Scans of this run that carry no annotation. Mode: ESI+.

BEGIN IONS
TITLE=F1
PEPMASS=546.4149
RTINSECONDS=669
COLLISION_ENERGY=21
72.9638 36
156.1384 100
164.1075 41
177.9913 40
193.1133 37
END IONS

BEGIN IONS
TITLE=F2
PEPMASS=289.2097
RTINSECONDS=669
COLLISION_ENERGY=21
74.9775 18
88.1121 100
131.9677 16
153.0037 17
205.0373 17
END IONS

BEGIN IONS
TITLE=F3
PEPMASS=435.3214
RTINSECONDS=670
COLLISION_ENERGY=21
52.0334 24
171.9266 27
210.9633 24
357.2065 23
435.3257 100
END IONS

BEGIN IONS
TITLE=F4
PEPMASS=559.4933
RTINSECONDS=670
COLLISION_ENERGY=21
188.8559 35
203.0858 100
236.8338 35
297.8543 42
377.9884 39
517.4504 54
END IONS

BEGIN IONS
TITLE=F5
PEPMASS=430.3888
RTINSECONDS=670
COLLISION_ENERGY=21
60.0808 7
64.9774 15
77.0465 4
137.9272 4
158.9641 100
193.1160 4
263.7322 4
364.3695 4
430.3881 9
END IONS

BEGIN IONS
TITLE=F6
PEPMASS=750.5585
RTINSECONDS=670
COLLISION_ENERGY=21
88.1121 100
750.5585 55
END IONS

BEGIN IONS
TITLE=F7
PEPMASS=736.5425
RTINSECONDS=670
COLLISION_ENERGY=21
86.9257 2
197.9469 2
328.1291 2
495.2631 4
551.3272 12
607.3899 8
644.9786 2
663.4539 13
736.5420 100
END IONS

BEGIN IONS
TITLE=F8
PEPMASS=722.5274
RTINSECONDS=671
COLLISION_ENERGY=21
196.0736 2
277.7726 2
361.3786 2
424.7456 2
495.2642 11
551.3275 28
607.3915 34
663.4534 38
722.5267 100
END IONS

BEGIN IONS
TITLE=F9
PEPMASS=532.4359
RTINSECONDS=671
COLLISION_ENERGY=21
68.8202 42
73.7566 43
79.3970 44
132.4026 48
137.6932 45
142.1226 100
150.7295 41
267.4444 45
317.9792 49
445.6602 50
END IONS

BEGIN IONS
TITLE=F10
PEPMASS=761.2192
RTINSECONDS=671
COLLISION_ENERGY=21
84.9846 4
89.0598 5
94.9367 4
158.9641 5
184.0733 100
185.0767 4
295.0847 4
299.0618 7
363.7772 4
761.2206 57
END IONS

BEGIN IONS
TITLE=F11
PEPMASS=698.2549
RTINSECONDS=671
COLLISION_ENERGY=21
206.9520 18
216.7819 17
221.0845 30
239.0957 22
282.0946 19
293.7956 17
295.1033 43
312.2978 17
369.1209 20
698.2559 100
END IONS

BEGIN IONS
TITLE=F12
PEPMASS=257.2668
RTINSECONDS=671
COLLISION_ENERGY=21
73.9051 1
126.1101 1
195.0122 2
202.0898 2
230.2720 1
257.2668 100
END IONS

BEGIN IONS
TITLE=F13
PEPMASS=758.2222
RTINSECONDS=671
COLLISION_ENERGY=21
184.0733 11
221.0846 9
281.0508 18
299.0618 30
355.0691 19
359.0292 14
415.0357 12
429.0892 14
503.1060 17
758.2214 100
END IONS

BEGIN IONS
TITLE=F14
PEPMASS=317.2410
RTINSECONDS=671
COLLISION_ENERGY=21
102.1277 100
147.8430 9
156.8270 8
160.1053 8
270.1399 9
277.8370 9
281.7774 9
283.1989 9
END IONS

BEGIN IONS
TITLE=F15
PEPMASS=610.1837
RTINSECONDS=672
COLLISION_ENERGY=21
82.9233 9
91.1029 11
102.1119 10
299.0623 15
350.4239 10
355.0705 74
607.5725 9
610.1844 100
END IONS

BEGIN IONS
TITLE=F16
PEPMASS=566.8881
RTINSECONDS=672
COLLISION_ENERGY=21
158.9639 100
282.2790 71
283.2818 84
299.3048 71
310.3095 71
310.3297 77
311.3142 76
327.3374 66
328.3402 90
430.9146 64
END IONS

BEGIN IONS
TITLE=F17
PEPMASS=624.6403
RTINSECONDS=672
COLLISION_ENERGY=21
80.9481 29
88.1122 100
129.1122 36
156.9530 26
180.7876 25
267.7939 27
328.2105 30
472.4075 28
513.2548 69
569.3209 44
END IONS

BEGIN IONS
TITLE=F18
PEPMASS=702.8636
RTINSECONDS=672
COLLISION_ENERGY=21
97.1244 55
155.8505 48
158.9644 100
184.0737 84
395.2844 47
430.9135 95
453.5135 47
536.1223 47
539.0175 47
570.5811 55
END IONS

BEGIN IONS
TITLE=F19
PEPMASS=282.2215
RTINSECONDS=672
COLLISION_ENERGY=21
59.0515 4
74.9377 4
268.1964 4
282.2217 100
END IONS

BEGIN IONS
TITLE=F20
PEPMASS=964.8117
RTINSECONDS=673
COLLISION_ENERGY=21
102.1276 100
103.1309 11
END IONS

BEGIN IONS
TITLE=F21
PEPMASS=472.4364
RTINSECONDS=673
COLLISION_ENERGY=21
102.1277 100
114.0552 41
148.9961 38
156.8773 42
188.7884 41
END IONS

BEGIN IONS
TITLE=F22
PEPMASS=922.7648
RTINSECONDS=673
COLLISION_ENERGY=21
120.9137 1
131.1560 1
197.0808 2
515.0944 1
922.7648 100
END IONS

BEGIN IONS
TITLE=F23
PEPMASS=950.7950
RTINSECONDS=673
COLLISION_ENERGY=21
149.0298 4
163.0449 3
172.1891 3
175.0392 4
532.2766 3
558.8765 3
891.6797 4
950.7965 100
END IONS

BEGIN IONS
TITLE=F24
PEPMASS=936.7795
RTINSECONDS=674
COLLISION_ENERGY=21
209.1450 3
237.7488 2
254.3107 2
384.9103 2
424.8550 3
626.2775 2
652.6822 3
936.7798 100
END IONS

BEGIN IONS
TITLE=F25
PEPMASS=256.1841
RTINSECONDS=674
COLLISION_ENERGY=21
88.0757 1
125.1074 1
194.0092 5
256.1840 100
END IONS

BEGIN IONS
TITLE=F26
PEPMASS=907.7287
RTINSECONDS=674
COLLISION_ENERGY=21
179.8304 4
209.7595 3
318.3951 3
355.0709 3
403.2234 3
429.0905 3
513.2122 3
578.4681 3
818.6204 5
907.7285 100
END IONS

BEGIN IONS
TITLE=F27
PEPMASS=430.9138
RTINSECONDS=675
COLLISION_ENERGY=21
60.0808 8
64.9775 12
81.9327 3
98.9842 5
158.9641 100
206.9750 3
360.0346 3
361.0276 3
380.1901 3
430.9157 17
END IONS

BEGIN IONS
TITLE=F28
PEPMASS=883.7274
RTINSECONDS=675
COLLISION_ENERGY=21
140.0831 29
197.0806 100
198.0847 60
296.9570 32
524.5439 30
866.6981 37
883.7349 62
END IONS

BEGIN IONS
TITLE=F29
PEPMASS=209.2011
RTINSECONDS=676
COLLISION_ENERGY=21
149.0232 4
167.0337 1
209.2011 100
END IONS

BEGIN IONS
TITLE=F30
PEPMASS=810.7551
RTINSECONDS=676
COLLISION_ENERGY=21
139.9592 13
184.0733 21
207.9977 13
272.2265 12
285.2272 12
305.0599 13
456.2639 14
810.7498 100
END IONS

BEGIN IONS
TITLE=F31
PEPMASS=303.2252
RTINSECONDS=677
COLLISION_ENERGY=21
83.0055 8
102.1276 100
119.9794 9
125.1159 9
END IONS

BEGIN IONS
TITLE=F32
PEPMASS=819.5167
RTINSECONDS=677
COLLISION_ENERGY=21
149.8208 53
156.1748 85
159.9123 43
301.2106 52
318.0199 47
409.8945 50
546.3568 54
548.4741 77
549.4859 100
END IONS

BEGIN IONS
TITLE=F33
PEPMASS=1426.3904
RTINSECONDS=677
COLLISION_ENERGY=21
149.0449 49
221.0844 100
225.0430 61
239.0949 44
281.0512 46
299.0622 52
355.0694 81
356.0703 47
429.0884 44
1426.3894 47
END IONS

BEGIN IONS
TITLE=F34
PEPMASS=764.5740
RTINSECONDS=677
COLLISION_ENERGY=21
102.1277 100
764.5742 38
END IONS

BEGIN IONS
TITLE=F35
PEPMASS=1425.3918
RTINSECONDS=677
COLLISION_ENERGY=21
149.0451 10
221.0842 17
225.0429 7
239.0945 11
281.0504 10
299.0619 16
355.0700 23
359.0284 10
429.0889 10
1425.3916 100
END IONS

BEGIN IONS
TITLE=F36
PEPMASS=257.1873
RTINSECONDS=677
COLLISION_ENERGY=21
75.8917 1
81.1141 1
105.8934 1
132.8713 1
137.0835 1
187.2026 1
195.0116 1
196.0052 2
251.9558 1
257.1875 100
END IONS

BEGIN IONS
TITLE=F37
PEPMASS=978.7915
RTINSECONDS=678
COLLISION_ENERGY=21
102.1278 68
116.1071 100
337.4156 66
535.5649 58
635.1230 61
810.5915 53
885.9065 60
978.7773 91
END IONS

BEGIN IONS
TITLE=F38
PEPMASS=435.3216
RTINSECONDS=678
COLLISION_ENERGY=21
98.9844 31
173.8780 26
194.7867 27
212.9436 27
258.0948 26
258.9956 29
370.6676 29
435.3245 100
END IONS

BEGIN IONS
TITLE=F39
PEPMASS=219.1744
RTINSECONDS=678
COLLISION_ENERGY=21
56.0821 2
89.0915 2
135.1166 2
191.0309 2
219.1743 100
END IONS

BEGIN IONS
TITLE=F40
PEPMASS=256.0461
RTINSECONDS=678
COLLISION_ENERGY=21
88.0757 8
125.1073 9
194.0093 57
203.0850 11
256.0461 100
END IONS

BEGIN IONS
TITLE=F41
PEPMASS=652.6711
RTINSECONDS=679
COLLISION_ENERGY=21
88.1120 100
194.8574 7
234.7632 8
257.8509 6
496.5376 6
542.1507 6
565.5635 13
620.1324 6
652.6712 29
END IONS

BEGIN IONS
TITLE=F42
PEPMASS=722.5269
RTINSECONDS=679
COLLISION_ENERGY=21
131.0008 2
282.8693 2
352.8607 3
390.9809 2
410.2631 2
495.2653 9
551.3281 22
607.3900 29
663.4528 39
722.5269 100
END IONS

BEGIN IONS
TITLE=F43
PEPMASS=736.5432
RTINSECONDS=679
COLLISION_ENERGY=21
78.0273 2
83.0894 3
117.0928 3
250.9271 3
495.2662 6
502.3755 3
551.3277 7
607.3907 11
663.4533 15
736.5419 100
END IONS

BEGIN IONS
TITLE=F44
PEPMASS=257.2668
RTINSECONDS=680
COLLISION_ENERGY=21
52.9981 1
72.8803 1
195.0121 2
196.0050 2
197.0885 1
218.9115 1
241.0214 1
257.2669 100
END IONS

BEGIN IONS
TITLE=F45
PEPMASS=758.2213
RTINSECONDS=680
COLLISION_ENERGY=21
149.0449 10
184.0733 8
281.0510 15
299.0611 27
355.0695 9
359.0280 15
415.0369 12
429.0887 13
503.1078 11
758.2212 100
END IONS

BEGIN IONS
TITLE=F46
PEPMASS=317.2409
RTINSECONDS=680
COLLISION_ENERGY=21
78.0132 11
102.1277 100
106.8978 14
245.2892 14
END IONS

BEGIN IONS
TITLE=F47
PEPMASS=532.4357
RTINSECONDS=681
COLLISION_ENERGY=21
126.9924 22
142.1226 100
150.0408 23
154.9908 25
167.0037 23
174.0008 22
345.0707 24
485.5527 25
530.9067 27
END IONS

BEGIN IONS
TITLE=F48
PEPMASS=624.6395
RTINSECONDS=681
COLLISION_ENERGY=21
80.9479 7
88.1121 100
202.0901 10
221.0847 9
231.1549 7
295.1027 8
352.8977 9
537.5355 15
565.5646 24
624.6341 55
END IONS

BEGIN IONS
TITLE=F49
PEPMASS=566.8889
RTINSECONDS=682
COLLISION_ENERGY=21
158.9640 55
203.0851 100
282.2790 39
282.2974 37
283.2824 49
299.3053 43
300.3091 44
310.3312 31
311.3145 35
328.3408 34
END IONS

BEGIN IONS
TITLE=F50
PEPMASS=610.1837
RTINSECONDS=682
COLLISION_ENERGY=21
85.1142 10
102.1283 10
125.0133 10
221.0844 17
281.2965 11
285.0103 12
285.2751 12
355.0704 97
537.5363 15
610.1836 100
END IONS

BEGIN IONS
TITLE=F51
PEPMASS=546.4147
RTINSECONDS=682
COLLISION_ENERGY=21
68.9915 54
77.0713 50
156.1384 100
236.7800 55
449.3221 51
524.6903 55
535.9827 55
536.1014 53
END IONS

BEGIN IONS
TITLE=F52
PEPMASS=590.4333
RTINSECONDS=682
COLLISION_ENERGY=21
102.1277 100
103.1191 14
140.8421 15
202.0896 26
282.1169 14
464.6710 17
590.4302 42
END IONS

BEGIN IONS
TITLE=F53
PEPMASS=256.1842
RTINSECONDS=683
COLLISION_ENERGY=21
125.1072 1
194.0094 5
256.1841 100
END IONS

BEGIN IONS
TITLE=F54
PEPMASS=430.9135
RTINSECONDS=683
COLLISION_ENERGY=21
60.0808 8
64.9775 9
98.9841 4
131.9483 3
158.9640 100
208.9539 3
211.8902 3
279.7942 4
359.8274 3
430.9152 22
END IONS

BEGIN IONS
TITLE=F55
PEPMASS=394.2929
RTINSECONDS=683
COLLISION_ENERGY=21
136.9817 39
150.0268 82
209.1170 100
223.1124 45
245.7626 48
394.2987 70
END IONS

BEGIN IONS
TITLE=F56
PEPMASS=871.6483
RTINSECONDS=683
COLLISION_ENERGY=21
184.0745 15
209.2015 100
213.8630 12
866.7463 12
END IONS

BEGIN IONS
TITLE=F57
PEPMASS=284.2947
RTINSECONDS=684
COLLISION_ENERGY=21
203.0850 1
284.2946 100
END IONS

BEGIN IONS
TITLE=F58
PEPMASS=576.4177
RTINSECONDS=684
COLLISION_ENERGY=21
88.1121 100
102.1278 74
105.9033 21
231.9938 18
576.4182 64
END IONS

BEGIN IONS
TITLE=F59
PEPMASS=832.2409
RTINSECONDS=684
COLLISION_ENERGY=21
170.1542 8
221.0844 10
239.0949 8
281.0515 9
299.0616 15
355.0694 52
356.0696 8
415.0360 10
429.0873 11
832.2390 100
END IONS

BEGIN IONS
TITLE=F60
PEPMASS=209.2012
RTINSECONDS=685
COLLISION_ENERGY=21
149.0233 4
167.0340 1
209.2011 100
END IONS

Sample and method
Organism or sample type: Homo sapiens; human cytomegalovirus
MS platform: Thermo Orbitrap Exploris 240
Study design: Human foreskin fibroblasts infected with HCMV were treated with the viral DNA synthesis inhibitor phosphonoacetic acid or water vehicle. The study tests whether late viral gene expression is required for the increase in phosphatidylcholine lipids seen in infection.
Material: cultured primary fibroblast cells
Treatment: HCMV infection with vehicle (water)
Time: 72 hours post infection
Method: positive mode, reversed phase C18
Strain: primary human foreskin fibroblasts (HFF)
Title: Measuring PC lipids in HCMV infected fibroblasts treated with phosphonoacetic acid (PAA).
